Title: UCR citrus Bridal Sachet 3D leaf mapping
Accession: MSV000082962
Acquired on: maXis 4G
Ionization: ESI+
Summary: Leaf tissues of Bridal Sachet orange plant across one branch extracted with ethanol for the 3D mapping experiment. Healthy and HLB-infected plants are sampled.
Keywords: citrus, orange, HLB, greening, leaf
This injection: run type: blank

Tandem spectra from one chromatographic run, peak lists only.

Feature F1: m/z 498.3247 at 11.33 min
495.327  100.0
496.323  28.0
209.115  21.6
133.085  20.5
495.845  14.7
489.298  14.1
490.320  12.7
495.268  12.7
431.754  11.8
433.249  11.5
495.231  11.5
459.275  10.7
493.313  10.7
233.213  8.9
409.244  8.9
188.100  8.6
434.250  8.6
373.190  8.4
140.068  8.1
121.059  7.8
254.141  7.8
283.172  7.8
298.161  7.8
89.056  7.5
143.039  7.5
233.132  7.5
451.238  7.5
486.829  7.5
498.330  7.5
233.190  7.2
462.277  7.2
276.151  6.9
277.221  6.9
165.095  6.6
199.120  6.6
243.153  6.6

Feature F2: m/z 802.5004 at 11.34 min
802.503  100.0
798.547  8.8
799.553  5.5
799.502  5.0
243.118  3.9
315.173  3.9
729.411  3.3
199.098  3.0
271.152  3.0
278.238  2.8
730.404  2.6
228.129  2.5
759.422  2.5
287.179  2.4
523.286  2.4
94.070  2.2
298.806  2.2
171.063  2.1
391.198  2.1
715.420  2.1
507.273  2.1
277.177  2.0
197.086  1.9
260.128  1.9
403.235  1.9
567.293  1.9
225.118  1.8
375.204  1.8
508.287  1.8
306.129  1.8
376.205  1.8
87.042  1.7
568.273  1.7
714.442  1.7
155.074  1.6
227.120  1.6

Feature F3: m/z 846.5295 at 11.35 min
846.530  100.0
842.577  16.9
567.293  8.3
523.275  7.8
89.054  5.7
315.190  5.7
184.891  4.6
713.447  4.5
551.304  4.3
595.333  4.3
807.996  4.3
507.289  3.7
843.575  3.7
829.625  3.5
203.066  3.4
623.412  3.4
841.573  3.4
171.058  3.3
320.185  3.3
402.969  3.3
133.087  3.1
189.110  3.1
343.211  3.1
841.753  3.1
844.618  3.1
201.854  3.0
669.413  3.0
480.924  2.9
773.413  2.9
828.664  2.9
844.307  2.9
311.287  2.8
347.171  2.8
773.355  2.8
155.071  2.6
245.126  2.6

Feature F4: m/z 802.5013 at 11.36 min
802.501  100.0
798.550  14.4
199.095  8.0
781.517  6.2
799.551  6.0
479.245  5.7
729.406  4.2
184.070  4.0
669.421  3.6
227.125  3.4
278.235  2.9
200.092  2.7
799.618  2.7
406.761  2.4
435.222  2.4
463.250  2.4
797.853  2.3
271.152  2.2
660.310  2.2
507.281  2.2
730.391  2.0
215.088  2.0
226.114  2.0
234.222  2.0
279.160  2.0
526.274  2.0
276.128  1.9
686.772  1.9
781.589  1.9
541.695  1.8
746.158  1.8
133.083  1.7
745.425  1.7
800.590  1.7
233.193  1.7
315.181  1.7

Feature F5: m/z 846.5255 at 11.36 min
846.521  100.0
842.582  15.9
843.577  10.1
278.226  8.7
133.082  7.3
183.100  6.7
375.203  5.9
271.149  5.7
89.054  5.5
134.086  5.3
844.558  5.3
391.186  5.0
507.280  5.0
807.989  4.8
216.096  4.5
228.131  4.5
828.402  4.3
155.068  4.2
776.177  4.2
844.487  4.0
315.180  3.9
317.947  3.8
713.448  3.8
595.332  3.7
389.210  3.4
487.301  3.4
361.245  3.3
612.309  3.3
712.075  3.3
844.823  3.3
175.094  3.2
844.065  3.2
841.889  3.0
177.093  2.9
221.136  2.9
262.098  2.9

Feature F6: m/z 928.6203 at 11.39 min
928.619  100.0
89.057  21.6
758.471  19.4
233.190  16.3
277.218  15.8
757.474  13.3
90.063  11.9
134.090  11.4
640.857  11.1
912.566  10.2
713.457  9.4
911.485  9.4
166.096  8.9
226.890  8.9
836.844  8.6
219.122  8.3
103.039  7.8
135.116  7.8
109.063  7.5
911.522  7.5
924.011  7.5
260.243  7.2
563.004  7.2
133.099  6.9
312.945  6.6
425.200  6.6
609.364  6.6
165.088  6.4
245.096  6.1
371.221  6.1
177.116  5.5
255.151  5.5
131.067  5.3
404.755  5.3
655.341  5.3
683.396  5.3

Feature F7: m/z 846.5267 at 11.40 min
846.525  100.0
842.571  11.5
843.584  7.1
713.441  6.7
331.174  4.9
825.556  4.9
199.100  4.8
773.430  4.6
435.777  4.5
844.899  4.0
91.055  3.9
523.290  3.8
808.010  3.8
89.064  3.6
368.002  3.5
672.498  3.5
714.462  3.5
723.141  3.5
122.065  3.4
117.086  3.2
125.094  3.2
126.058  3.2
156.060  3.2
219.102  3.2
155.065  3.1
118.088  2.9
187.916  2.9
641.377  2.9
817.186  2.9
843.281  2.9
171.060  2.8
331.025  2.8
482.994  2.8
546.915  2.8
658.934  2.8
788.481  2.8

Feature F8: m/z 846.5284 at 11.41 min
846.535  100.0
842.578  17.5
808.001  7.1
713.435  6.2
507.288  5.2
567.290  4.9
612.350  4.5
487.733  4.4
200.099  4.2
220.861  4.2
773.429  4.2
199.094  3.9
843.576  3.9
714.441  3.5
243.120  3.3
758.802  3.3
226.944  3.2
232.057  3.1
555.241  3.0
254.969  2.9
369.236  2.9
484.943  2.9
809.969  2.9
141.045  2.8
583.761  2.8
619.707  2.8
774.714  2.8
119.084  2.7
234.193  2.7
669.431  2.7
121.100  2.6
151.090  2.6
419.222  2.6
257.133  2.5
306.135  2.5
331.175  2.5

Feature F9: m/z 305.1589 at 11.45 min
305.159  100.0
246.893  13.6
212.232  10.6
247.005  9.4
290.057  8.9
225.080  8.1
209.120  7.7
80.941  7.2
235.911  6.8
303.147  6.8

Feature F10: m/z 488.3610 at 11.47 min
471.333  100.0
488.362  67.9
359.208  37.1
472.335  32.0
133.082  18.2
277.218  16.3
89.055  11.5
233.187  9.2
165.091  8.4
121.063  8.3
360.212  7.5
177.111  7.4
473.338  4.1
278.222  3.7
321.248  3.6
150.066  3.2
234.196  2.9
147.078  2.8
122.065  2.3
365.265  2.3
178.117  2.1
149.092  2.1
486.270  2.1

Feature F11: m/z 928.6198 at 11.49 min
928.622  100.0
277.213  18.8
757.483  16.1
233.189  13.8
177.118  12.6
911.609  12.3
832.201  9.0
759.475  8.3
669.405  7.8
135.079  7.5
195.039  7.3
603.241  7.3
713.450  7.3
147.075  6.8
320.745  6.8
387.221  6.8
133.084  6.3
210.125  6.3
211.135  6.3
713.398  6.3
209.118  6.0
815.454  6.0
821.423  6.0
237.046  5.8
567.315  5.8
571.961  5.8
176.104  5.5
357.186  5.5
368.924  5.5
483.030  5.5
508.820  5.5
595.339  5.5
758.430  5.5
121.058  5.3
165.090  5.3
425.831  5.3

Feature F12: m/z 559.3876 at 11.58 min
559.388  100.0
89.057  95.4
277.225  40.8
321.251  40.8
447.263  40.2
221.141  39.6
133.084  35.6
233.192  31.6
121.061  31.0
177.108  26.4
265.168  21.3
274.027  21.3
278.224  18.4
554.001  18.4
557.356  17.2
523.206  16.7
133.019  15.5
207.103  15.5
268.141  15.5
295.694  14.9
427.327  14.9
260.197  13.8
552.391  13.8
403.236  13.2
409.300  13.2
255.090  12.6
275.197  12.6
297.173  12.6
552.866  12.6
231.195  12.1
255.161  12.1
471.336  12.1
212.146  11.5
556.329  11.5
186.992  10.9
546.346  10.9

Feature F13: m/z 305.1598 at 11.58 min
305.161  100.0
260.127  10.9
162.909  5.5
90.978  5.2
303.144  3.6

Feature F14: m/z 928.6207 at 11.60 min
928.615  100.0
757.480  32.5
233.190  21.9
133.090  18.6
177.112  14.2
669.431  13.1
277.216  12.8
912.583  11.5
277.160  9.6
515.211  9.3
175.957  9.0
321.254  8.7
163.005  8.5
397.001  8.5
167.105  8.2
779.233  8.2
352.944  7.4
714.440  7.4
758.478  7.1
790.440  7.1
524.068  6.8
911.603  6.6
234.198  6.3
239.087  6.3
248.991  6.0
885.483  6.0
889.566  6.0
911.651  6.0
131.082  5.7
232.096  5.7
294.207  5.7
567.303  5.7
574.609  5.7
801.483  5.7
925.003  5.7
926.552  5.7

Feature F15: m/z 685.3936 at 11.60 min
685.398  100.0
133.088  11.3
683.390  10.4
294.867  5.4
625.409  5.2
199.128  4.7
90.971  4.4
280.829  4.3
498.900  4.3
89.069  4.1
216.002  3.9
175.091  3.8
525.270  3.8
600.861  3.8
442.290  3.6
482.175  3.6
579.222  3.6
189.014  3.5
522.293  3.5
682.431  3.3
599.705  3.1
397.863  3.0
465.688  2.8
552.729  2.8
600.034  2.8
682.761  2.8
441.730  2.4
624.056  2.0
325.852  1.9

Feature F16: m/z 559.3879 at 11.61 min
559.388  100.0
89.055  40.1
277.216  35.7
133.083  35.0
177.111  28.3
233.186  23.6
121.067  17.5
321.262  16.2
243.159  13.8
165.089  13.5
536.171  11.5
161.094  11.1
424.995  10.8
504.341  10.8
544.861  10.4
102.065  10.1
265.194  10.1
515.373  10.1
278.228  9.8
522.113  9.8
447.256  9.4
221.140  8.4
407.214  7.7
348.785  7.4
499.280  7.4
471.305  7.1
80.943  6.7
438.248  6.7
453.243  6.7
556.366  6.7
209.116  6.1
557.678  6.1
87.039  5.7
121.933  5.7
277.070  5.7
428.731  5.7

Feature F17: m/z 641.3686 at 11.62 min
641.372  100.0
639.365  34.0
607.377  7.2
205.037  7.0
301.159  6.5
567.839  6.5
275.092  6.0
500.804  5.8
624.292  5.8
243.847  5.5
638.135  5.5
307.920  5.1
572.686  5.1
569.339  4.8
582.370  4.8
298.866  4.6
631.380  4.6
478.958  4.3
233.059  4.1
255.922  4.1
452.750  4.1
502.114  3.9
423.719  3.6
586.988  3.6
301.914  3.4
532.264  3.4
530.136  3.1
363.768  2.9
639.301  2.9
615.598  2.7

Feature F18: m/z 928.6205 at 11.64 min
928.624  100.0
89.057  22.9
133.087  16.7
147.079  12.7
233.188  12.5
757.458  8.9
911.600  8.9
912.613  8.9
758.477  7.6
87.036  7.1
157.084  6.2
193.052  6.0
133.069  5.6
246.928  5.4
149.083  5.1
277.206  5.1
669.410  5.1
151.094  4.5
655.328  4.5
924.694  4.4
209.116  4.2
229.925  4.2
479.253  4.2
529.710  4.2
718.740  4.2
740.937  4.2
758.633  4.2
185.063  4.0
439.204  4.0
149.135  3.8
549.603  3.8
631.240  3.8
810.323  3.8
361.241  3.6
381.929  3.6
493.340  3.6

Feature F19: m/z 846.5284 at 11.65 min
846.529  100.0
842.573  23.0
277.220  11.2
713.446  10.8
842.530  9.6
808.010  9.4
199.091  9.1
133.084  8.7
435.219  8.7
227.122  8.2
479.248  6.4
149.131  5.9
844.576  5.7
313.883  5.6
507.280  5.6
228.133  5.1
757.444  5.1
763.365  5.1
244.124  4.9
715.447  4.9
173.101  4.7
354.896  4.7
259.118  4.5
337.689  4.5
420.234  4.4
567.299  4.4
714.470  4.4
757.481  4.4
843.575  4.4
141.061  4.0
284.821  4.0
335.916  4.0
500.802  4.0
551.313  4.0
202.079  3.8
233.193  3.8

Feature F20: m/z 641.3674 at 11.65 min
641.372  100.0
639.374  66.1
639.331  11.7
639.418  11.7
247.085  8.8
277.089  8.0
284.853  7.4
500.297  7.4
396.754  6.8
528.413  6.3
600.253  6.3
171.066  6.0
285.039  6.0
206.957  5.4
436.766  5.4
523.852  5.4
582.408  5.4
447.814  5.1
154.002  4.8
284.278  4.8
582.360  4.8
419.857  4.6
558.315  4.6
636.888  4.3
421.222  4.0
545.585  4.0
596.861  4.0
505.328  3.1
581.372  3.1

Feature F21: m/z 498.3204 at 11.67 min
495.320  100.0
496.325  43.6
165.090  33.7
133.088  22.7
489.308  21.8
487.334  21.2
489.814  21.2
177.115  19.0
407.209  16.9
233.187  15.6
430.759  14.7
490.320  12.9
166.097  12.0
209.114  12.0
259.205  11.4
121.063  10.1
122.067  10.1
494.306  10.1
195.125  9.5
155.056  9.2
184.895  9.2
411.125  9.2
490.809  8.9
277.241  8.6
147.078  8.3
178.108  8.0
271.149  8.0
287.184  8.0
133.068  7.7
156.072  7.7
228.123  7.7
232.128  7.7
240.156  7.7
359.212  7.7
482.228  7.7
268.179  7.4

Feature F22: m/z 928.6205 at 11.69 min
928.632  100.0
233.186  35.6
133.084  28.4
277.224  24.4
758.466  22.0
121.062  20.8
366.121  14.4
147.079  14.0
629.643  13.6
397.260  12.4
757.467  12.4
926.677  12.4
209.117  12.0
122.062  11.6
87.048  11.2
159.960  10.8
301.136  10.8
491.305  10.8
177.110  10.4
321.233  10.4
89.056  10.0
113.127  10.0
454.931  10.0
466.923  10.0
159.102  9.6
163.112  9.6
448.738  9.6
924.017  9.6
90.057  8.8
201.117  8.8
439.299  8.8
507.297  8.8
631.370  8.8
328.221  8.4
519.993  8.4
670.433  8.4

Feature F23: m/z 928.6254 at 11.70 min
928.627  100.0
233.191  26.0
757.476  19.9
924.010  16.2
147.079  14.0
758.484  10.4
529.326  9.0
184.889  8.8
277.213  8.8
809.161  8.8
642.147  7.9
140.070  7.4
527.253  6.8
508.717  6.5
870.279  6.3
585.390  6.1
759.032  6.1
273.131  5.9
297.091  5.9
894.518  5.9
759.466  5.6
792.624  5.6
610.861  5.4
871.204  5.4
924.523  5.4
130.057  5.2
177.113  5.2
351.210  5.2
699.776  5.0
163.074  4.7
163.108  4.7
259.209  4.7
377.196  4.7
398.981  4.7
612.217  4.7
625.363  4.7

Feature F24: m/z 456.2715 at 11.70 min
456.271  100.0
445.275  19.5
233.189  12.0
389.209  12.0
258.877  11.0
277.216  10.0
87.039  9.3
210.107  9.0
304.692  9.0
454.312  8.3
131.075  8.0
445.786  8.0
166.093  7.0
135.075  6.8
232.133  6.5
451.232  6.5
163.108  6.0
438.227  5.7
207.883  5.5
235.202  5.5
252.906  5.5
284.832  5.5
325.287  5.5
301.148  5.2
388.863  5.2
287.149  5.0
121.067  4.5

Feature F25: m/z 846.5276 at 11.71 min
846.529  100.0
842.580  14.2
843.585  8.9
243.124  8.2
184.882  6.7
419.239  5.4
713.435  5.4
825.536  4.8
595.338  4.6
261.082  4.4
278.222  4.3
669.422  4.1
127.038  3.9
233.190  3.9
507.280  3.9
567.298  3.9
89.057  3.8
515.341  3.8
315.179  3.6
375.219  3.6
164.925  3.5
773.415  3.5
843.523  3.5
271.153  3.4
479.248  3.4
653.351  3.4
259.111  3.3
413.238  3.2
842.676  3.2
257.134  3.1
331.162  3.1
807.998  3.1
640.846  3.0
551.303  2.8
844.020  2.8
545.378  2.7

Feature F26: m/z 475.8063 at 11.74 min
411.224  100.0
304.199  95.5
475.809  91.9
89.057  83.8
465.307  63.1
411.732  55.9
221.134  54.1
177.112  52.2
473.335  52.2
467.291  50.4
166.086  49.6
165.088  47.8
464.810  45.9
188.100  45.0
210.118  45.0
348.217  45.0
459.272  45.0
133.084  42.3
276.163  40.6
149.094  36.0
408.210  36.0
389.772  35.1
287.151  34.2
437.227  33.3
87.975  31.5
254.143  31.5
175.092  30.6
233.201  29.7
226.108  28.8
277.213  28.8
298.169  28.8
320.167  28.8
90.057  27.9
121.060  27.9
248.133  27.9
465.808  27.9

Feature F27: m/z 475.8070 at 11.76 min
89.057  100.0
133.083  98.6
177.112  86.0
209.113  59.4
298.170  43.4
411.230  43.4
277.217  37.1
467.290  36.4
134.088  35.7
190.906  35.7
321.233  35.0
467.786  34.3
409.749  33.6
234.195  31.5
464.822  30.1
408.776  29.4
459.275  29.4
163.079  27.3
475.802  26.6
144.076  25.9
210.114  25.9
276.158  24.5
346.250  23.8
254.154  23.1
278.223  23.1
397.236  23.1
179.071  21.0
241.127  21.0
282.160  21.0
166.090  20.3
346.741  20.3
277.284  18.9
473.337  18.9
113.127  18.2
331.172  18.2

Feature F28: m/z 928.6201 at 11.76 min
928.615  100.0
757.474  32.8
133.084  17.5
759.462  15.6
149.097  12.8
911.605  12.8
278.222  12.5
315.998  11.2
912.608  10.9
358.748  10.6
163.114  10.0
661.599  9.4
137.133  8.1
357.198  8.1
623.733  7.8
713.398  7.8
195.126  7.5
380.999  7.5
621.894  7.5
708.493  7.5
353.208  7.2
175.057  6.9
217.061  6.9
235.021  6.9
924.994  6.9
89.056  6.6
212.091  6.6
405.149  6.6
493.314  6.6
231.006  6.2
277.215  6.2
567.294  6.2
286.834  5.9
799.450  5.9
873.545  5.9
135.048  5.6

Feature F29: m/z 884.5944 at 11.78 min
884.595  100.0
277.219  32.6
713.436  14.7
233.191  14.5
165.090  10.2
868.585  8.9
89.063  8.5
133.084  7.8
867.554  7.7
150.070  6.2
87.042  6.0
714.454  6.0
121.062  5.8
715.450  5.7
177.111  5.5
867.596  5.5
302.703  4.9
797.636  4.9
617.372  4.5
391.197  4.1
507.346  4.1
178.130  3.8
127.038  3.7
486.316  3.7
529.308  3.5
567.302  3.5
164.989  3.4
192.117  3.4
215.084  3.4
464.264  3.4
507.292  3.4
163.063  3.2
209.040  3.2
639.226  3.2
117.089  3.1
158.963  3.1

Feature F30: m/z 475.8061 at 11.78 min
133.083  100.0
409.252  86.7
411.230  86.7
89.057  75.8
177.109  70.3
233.189  68.8
277.214  67.2
459.283  53.9
464.813  49.2
475.808  44.5
87.044  42.2
165.089  42.2
408.746  39.1
407.204  37.5
113.128  32.0
282.186  32.0
321.246  31.2
408.212  28.9
221.135  28.1
414.276  25.8
316.206  25.0
326.719  24.2
119.047  23.4
287.174  23.4
309.188  23.4
437.244  23.4
460.300  23.4
222.143  22.7
409.744  22.7
209.123  21.9
337.235  21.9
389.227  21.9
467.298  21.9
473.359  21.9
315.212  21.1

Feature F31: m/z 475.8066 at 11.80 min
467.292  100.0
133.088  83.0
89.056  74.5
254.133  54.2
277.216  45.8
298.170  45.8
165.089  43.6
184.893  43.6
121.064  39.4
149.125  39.4
243.147  39.4
144.087  38.3
277.252  37.2
411.727  36.2
473.348  36.2
221.138  35.1
467.790  35.1
177.114  33.0
258.150  33.0
459.282  31.9
135.096  29.8
437.220  29.8
475.801  29.8
389.717  28.7
163.065  27.7
275.112  27.7
150.065  26.6
275.917  26.6
335.960  26.6
408.756  26.6
155.103  25.5
233.197  25.5
321.240  25.5
465.287  25.5
113.128  24.5
118.997  24.5

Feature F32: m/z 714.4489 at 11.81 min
714.449  100.0
710.500  7.4
711.498  6.9
463.254  3.7
133.085  2.5
199.089  1.9
171.062  1.8
271.154  1.6
479.246  1.5
391.201  1.4
641.351  1.4
375.204  1.4

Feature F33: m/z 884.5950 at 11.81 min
884.597  100.0
233.191  42.1
133.083  22.6
277.218  19.7
713.440  17.4
89.056  15.8
714.441  15.1
278.222  13.6
868.563  10.6
867.570  10.4
87.038  7.0
301.227  7.0
136.083  6.6
378.802  6.6
441.275  6.6
757.476  5.6
218.079  5.4
177.113  5.1
303.229  5.0
715.470  5.0
199.098  4.5
324.014  4.5
669.454  4.3
714.662  4.1
76.072  4.0
122.090  4.0
131.065  4.0
108.046  3.8
147.077  3.8
255.160  3.8
360.871  3.8
798.799  3.8
216.927  3.7
193.119  3.5
755.965  3.5
880.339  3.5

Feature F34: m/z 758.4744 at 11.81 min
758.475  100.0
419.223  4.3
754.520  4.3
287.148  3.2
331.177  3.2
233.182  2.7
523.278  2.5
685.386  2.5
243.116  2.4
127.041  2.1
216.096  2.1
755.504  2.1
737.497  1.9
227.120  1.9
184.105  1.9
332.176  1.8
281.175  1.8
119.051  1.7
507.280  1.7
215.092  1.6
315.181  1.6
479.236  1.6
687.386  1.6
240.160  1.6
686.370  1.6
277.216  1.4
199.093  1.4
246.110  1.4
232.083  1.3
535.023  1.3
755.751  1.3

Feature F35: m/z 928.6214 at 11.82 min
928.625  100.0
133.084  29.5
757.468  27.6
277.211  18.5
233.201  15.9
759.473  14.1
140.066  13.2
911.596  12.9
175.097  10.7
758.398  9.0
121.061  8.3
80.941  8.1
409.299  7.8
191.158  7.6
319.230  7.6
727.428  7.6
758.444  7.3
925.210  7.3
131.066  7.1
268.811  6.8
801.498  6.8
232.094  6.6
278.081  6.6
316.754  6.6
830.278  6.6
216.102  6.3
372.223  6.3
493.328  6.3
512.869  6.3
331.151  6.1
450.924  6.1
779.513  6.1
846.571  6.1
927.047  6.1
247.209  5.9
237.137  5.6

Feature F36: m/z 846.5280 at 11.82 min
846.527  100.0
842.573  17.8
843.571  11.8
419.227  8.5
172.065  6.9
844.567  6.1
246.106  5.5
808.000  5.1
842.517  5.0
127.011  4.4
714.443  4.3
199.083  3.9
243.112  3.9
479.218  3.9
185.099  3.8
331.170  3.8
450.704  3.8
709.576  3.8
235.199  3.7
277.216  3.5
625.368  3.5
89.052  3.4
507.280  3.3
845.013  3.3
131.068  3.2
218.065  3.2
287.158  3.2
315.163  3.2
683.348  3.2
709.697  3.2
222.139  3.0
625.464  3.0
713.417  3.0
825.553  2.9
569.295  2.8
624.786  2.8

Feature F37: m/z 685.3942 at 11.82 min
685.399  100.0
683.396  22.4
566.340  8.9
554.733  6.4
137.015  6.2
626.406  5.9
269.142  5.7
315.029  5.7
184.892  5.5
267.122  5.3
131.071  5.0
303.119  5.0
683.337  5.0
283.263  4.6
387.238  4.6
680.444  4.6
245.109  4.4
682.488  4.4
527.370  4.1
625.432  4.1
216.923  3.9
243.128  3.9
298.908  3.9
418.196  3.9
457.148  3.7
233.172  3.6
405.190  3.6
288.817  3.4
477.782  3.4
255.115  3.2
382.864  3.2
598.331  3.2
615.805  3.0
242.850  2.8
485.115  2.8
509.786  2.8

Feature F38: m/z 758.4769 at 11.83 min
758.476  100.0
754.526  7.5
755.521  4.5
271.153  2.9
756.522  2.8
171.059  2.6
391.192  2.6
243.122  2.5
331.171  2.4
755.460  1.6
262.102  1.5
419.217  1.4
685.371  1.4

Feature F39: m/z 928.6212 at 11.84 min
928.625  100.0
926.663  44.2
757.475  20.8
758.480  17.1
89.054  16.1
911.570  14.7
233.191  13.4
277.219  12.6
121.064  11.3
201.110  10.8
177.113  10.5
215.086  10.5
265.166  10.0
713.451  10.0
926.731  10.0
175.101  9.5
261.206  9.5
709.495  8.7
361.216  8.4
798.356  8.4
802.498  8.4
232.083  8.2
418.850  7.9
200.029  7.4
397.253  7.4
259.214  7.1
420.772  6.8
649.618  6.8
135.076  6.3
155.074  6.3
434.250  6.3
452.735  6.3
133.083  6.1
235.970  6.1
546.675  6.1
926.583  6.1

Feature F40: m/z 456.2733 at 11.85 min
456.271  100.0
133.090  14.0
451.232  12.7
389.216  10.9
304.691  10.2
243.120  9.9
342.196  9.9
449.311  9.9
233.199  9.6
287.169  9.6
446.099  9.6
155.023  9.3
321.697  9.3
392.275  9.0
177.109  8.7
218.070  8.7
363.181  8.7
197.123  8.4
155.055  8.1
89.051  7.8
420.229  7.8
166.091  7.5
297.164  7.5
400.211  7.5
242.016  7.1
271.155  7.1
348.226  7.1
364.881  7.1
254.140  6.8
411.263  6.8
220.888  6.5
407.206  6.5
216.087  6.2
399.052  6.2
453.391  6.2
453.796  6.2
